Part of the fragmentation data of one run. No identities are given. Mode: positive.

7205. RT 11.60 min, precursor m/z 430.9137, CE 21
60.081 7
64.977 10
111.988 3
158.964 100
162.800 3
253.868 3
275.961 3
430.915 19

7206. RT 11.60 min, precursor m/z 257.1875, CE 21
59.888 1
69.943 1
108.906 1
130.153 1
195.013 4
196.005 2
257.187 100

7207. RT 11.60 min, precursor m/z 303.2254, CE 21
88.112 11
93.990 8
102.128 100
203.086 35

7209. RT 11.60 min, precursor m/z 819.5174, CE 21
94.105 61
148.827 69
155.923 67
156.139 88
159.992 65
214.154 67
225.911 61
386.924 67
422.059 72
430.167 68
625.041 79
626.410 100

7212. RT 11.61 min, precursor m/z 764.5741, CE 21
102.128 100
764.574 39

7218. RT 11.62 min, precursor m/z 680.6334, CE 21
88.112 100
158.963 30
160.860 23
322.869 23
388.238 23
454.471 23
478.197 25
551.110 24

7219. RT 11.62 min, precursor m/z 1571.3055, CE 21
176.490 59
187.532 63
293.068 69
745.125 68
899.760 70
935.787 82
1518.517 100

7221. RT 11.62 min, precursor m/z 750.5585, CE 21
88.112 100
750.558 56

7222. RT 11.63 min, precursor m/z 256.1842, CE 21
88.076 1
125.107 1
194.009 5
256.184 100

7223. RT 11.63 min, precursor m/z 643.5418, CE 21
80.982 2
84.944 2
126.920 2
144.152 2
191.011 2
275.198 14
391.656 2
464.050 2
582.050 2
643.542 100

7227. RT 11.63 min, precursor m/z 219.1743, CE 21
87.018 2
95.124 2
99.886 2
161.103 2
202.090 4
203.062 2
203.143 3
219.174 100

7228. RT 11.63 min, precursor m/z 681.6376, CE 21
83.964 49
88.112 100
171.976 48
191.184 50
452.230 51
479.451 55
609.894 48

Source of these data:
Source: Homo sapiens; human cytomegalovirus
Mass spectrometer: Thermo Orbitrap Exploris 240
Run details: method: positive mode, reversed phase C18; treatment: HCMV infection with vehicle (water); material: cultured primary fibroblast cells; strain: primary human foreskin fibroblasts (HFF); time: 72 hours post infection; chromatography: Reversed phase; Phenomenex Kinetex C18 (100 x 2.1mm,2.6um)
Data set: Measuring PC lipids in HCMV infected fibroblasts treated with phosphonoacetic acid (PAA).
